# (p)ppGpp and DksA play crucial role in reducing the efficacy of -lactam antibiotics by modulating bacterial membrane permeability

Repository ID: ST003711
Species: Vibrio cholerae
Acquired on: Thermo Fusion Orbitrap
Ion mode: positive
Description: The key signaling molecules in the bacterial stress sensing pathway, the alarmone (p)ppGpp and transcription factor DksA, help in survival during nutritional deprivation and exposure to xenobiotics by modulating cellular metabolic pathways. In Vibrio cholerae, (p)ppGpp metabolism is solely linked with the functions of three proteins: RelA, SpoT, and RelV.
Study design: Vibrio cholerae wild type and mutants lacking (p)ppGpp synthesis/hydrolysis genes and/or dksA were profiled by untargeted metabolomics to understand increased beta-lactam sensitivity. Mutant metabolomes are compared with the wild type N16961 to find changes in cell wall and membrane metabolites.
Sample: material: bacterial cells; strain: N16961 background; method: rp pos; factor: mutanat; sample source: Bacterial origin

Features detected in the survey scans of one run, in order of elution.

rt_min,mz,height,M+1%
0.16,240.2049,3.3e3,-
0.16,229.1435,3.1e3,-
0.19,300.2979,3.4e3,-
0.19,238.2247,3.1e3,-
0.19,118.9791,2.6e3,-
0.22,301.0586,3.3e3,-
0.25,161.9696,3.4e3,-
0.25,189.1122,3.1e3,-
0.25,144.1101,3.1e3,-
0.28,183.1012,7.2e3,-
0.28,181.0856,2.9e3,-
0.31,115.0389,5.9e3,-
0.31,211.1329,3.9e3,-
0.31,282.0507,3.8e3,-
0.31,213.1486,3.7e3,-
0.31,206.1985,3.4e3,-
0.31,267.2684,3.2e3,-
0.31,140.0319,3.1e3,-
0.31,405.1246,2.9e3,-
0.34,172.9924,3.1e3,-
0.37,163.0390,2.8e3,-
0.40,165.0910,3.6e4,-
0.40,112.0839,4.1e3,-
0.40,163.9403,3.8e3,-
0.40,226.1590,3.6e3,-
0.40,194.1468,3.4e3,-
0.46,71.0857,3.6e4,-
0.46,127.0755,1.5e4,-
0.46,131.0704,5.1e3,-
0.46,117.1023,4.0e3,-
0.46,118.0945,3.9e3,-
0.46,130.1308,3.4e3,-
0.49,97.0285,3.7e3,-
0.49,158.1257,3.3e3,-
0.52,146.1652,2.8e4,-
0.52,115.1231,2.3e4,-
0.52,394.3471,3.5e3,-
0.54,125.9863,3.8e4,-
0.54,145.0346,3.3e4,-
0.54,166.9864,1.6e4,-
0.54,151.0754,1.2e4,-
0.60,215.1254,3.2e4,-
0.60,441.2976,2.8e4,-
0.60,225.1825,2.8e4,-
0.60,185.1148,2.8e4,-
0.63,299.1983,3.1e4,-
0.69,195.0028,1.7e4,-
0.72,283.0189,3.2e4,-
0.72,147.0765,2.0e4,-
0.75,589.0442,1.9e4,-
0.75,187.0002,1.5e4,-
0.75,113.0234,9.4e3,-
0.78,652.0529,3.4e4,-
0.78,196.0948,3.0e4,-
0.78,405.0095,2.6e4,-
0.78,404.0255,1.9e4,-
0.78,706.0660,1.8e4,-
0.78,244.1656,1.1e4,-
0.78,299.2945,1.1e4,-
0.81,261.0370,2.9e4,-
0.81,207.0975,2.5e4,-
0.81,145.0496,2.4e4,-
0.81,85.0285,1.6e4,-
0.81,163.0795,1.4e4,-
0.81,233.1496,1.2e4,-
0.81,163.0603,1.0e4,-
0.81,143.0337,1.0e4,-
0.81,119.0704,4.6e3,-
0.84,127.0391,3.4e4,-
0.84,527.1584,3.1e4,-
0.84,144.0656,2.6e4,-
0.84,97.0285,2.2e4,-
0.84,423.0641,2.0e4,-
0.84,429.0891,2.0e4,-
0.84,276.1190,1.9e4,-
0.84,291.1187,1.4e4,-
0.84,119.0167,1.3e4,-
0.84,159.0635,8.2e3,-
0.84,221.1132,7.9e3,-
0.84,485.0644,5.8e3,-
0.84,906.0968,4.9e3,-
0.87,278.1832,4.8e3,-
0.87,214.0897,4.1e3,-
0.90,604.0430,1.9e4,-
0.90,125.0387,1.6e4,-
0.90,450.0188,1.5e4,-
0.90,237.0793,1.2e4,-
0.90,310.2602,8.0e3,-
0.93,281.2476,5.5e3,-
0.96,178.9927,1.4e4,-
0.96,322.9928,1.2e4,-
0.96,141.0910,1.1e4,-
0.96,341.0034,1.0e4,-
0.96,128.0707,7.1e3,-
0.96,170.0425,6.8e3,-
0.96,225.1849,6.3e3,-
0.96,164.9845,6.3e3,-
0.96,208.9813,5.3e3,-
0.96,116.0166,3.8e3,-
0.99,218.9813,1.4e4,-
0.99,174.0873,8.0e3,-
0.99,148.0427,7.0e3,-
0.99,165.1638,4.9e3,-
0.99,86.1047,4.9e3,-
0.99,174.1278,3.7e3,-
1.02,369.0072,9.9e3,-
1.02,190.9927,9.5e3,-
1.02,362.9852,7.9e3,-
1.02,317.2122,7.7e3,-
1.02,116.1071,5.3e3,-
1.02,136.1050,4.6e3,-
1.02,117.0547,4.4e3,-
1.05,179.0171,3.3e4,-
1.05,80.0208,1.3e4,-
1.05,130.9652,1.2e4,-
1.05,180.9842,9.4e3,-
1.05,178.9460,9.2e3,-
1.05,299.0852,5.9e3,-
1.05,169.0108,5.4e3,-
1.05,158.0812,5.2e3,-
1.05,175.1329,5.1e3,-
1.08,162.9737,2.1e4,-
1.08,392.0344,1.1e4,-
1.08,484.2015,1.1e4,-
1.08,233.1570,9.1e3,-
1.08,227.0863,7.5e3,-
1.08,191.0485,6.8e3,-
1.08,193.1222,4.6e3,-
1.08,256.1600,4.4e3,-
1.11,196.1002,1.5e4,-
1.11,242.5620,1.3e4,-
1.11,376.2596,7.4e3,-
1.11,907.1424,6.5e3,-
1.11,189.0192,5.1e3,-
1.11,129.1023,4.7e3,-
1.11,175.1482,4.3e3,-
1.11,477.1462,4.1e3,-
1.11,251.2006,3.9e3,-
1.14,484.1168,1.6e4,-
1.14,392.3372,9.9e3,-
1.14,371.0558,8.5e3,-
1.14,378.3216,6.1e3,-
1.14,350.1560,3.8e3,-
1.14,104.0707,3.2e3,-
1.17,130.0864,2.0e4,-
1.17,153.0537,1.8e4,-
1.17,175.1077,1.7e4,-
1.17,137.0458,1.6e4,-
1.17,130.9652,1.2e4,-
1.17,244.0929,1.0e4,-
1.17,167.0373,8.6e3,-
1.17,245.0769,6.8e3,-
1.17,153.0339,5.1e3,-
1.17,313.2140,4.2e3,-
1.17,139.1392,4.1e3,-
1.17,118.0945,3.9e3,-
1.20,217.1295,3.7e4,-
1.20,146.0925,3.4e4,-
1.20,190.0126,3.1e4,-
1.20,441.1110,1.6e4,-
1.20,259.0925,1.2e4,-
1.20,733.1108,1.1e4,-
1.20,712.1126,1.1e4,-
1.20,365.0624,1.1e4,-
1.20,432.0231,5.8e3,-
1.20,205.1224,3.7e3,-
1.22,205.0707,2.0e4,-
1.22,187.0601,1.5e4,-
1.22,418.0342,8.4e3,-
1.22,448.0179,8.1e3,-
1.22,211.0690,8.0e3,-
1.22,320.1453,6.3e3,-
1.22,446.9874,6.2e3,-
1.22,179.1067,5.9e3,-
1.22,347.9907,4.3e3,-
1.25,240.1078,2.8e4,-
1.25,261.0371,2.7e4,-
1.25,467.1372,2.3e4,-
1.25,192.1594,1.9e4,-
1.25,717.1158,1.7e4,-
1.25,412.0419,6.3e3,-
1.25,243.2320,5.2e3,-
1.25,123.0440,4.8e3,-
1.28,198.0373,2.9e4,-
1.28,217.0819,2.8e4,-
1.28,696.1175,1.6e4,37
1.28,193.0287,8.2e3,-
1.28,271.0900,8.1e3,-
1.28,239.0639,7.7e3,-
1.28,468.0196,6.8e3,-
1.28,437.9667,5.0e3,-
1.28,158.0448,4.6e3,-
1.28,469.0991,4.5e3,-
1.31,176.0554,2.2e4,-
1.31,358.1144,6.8e3,-
1.31,86.0602,5.7e3,-
1.31,225.1961,4.5e3,-
1.31,255.1721,4.4e3,-
1.31,278.2327,4.0e3,-
1.34,330.0731,2.6e4,-
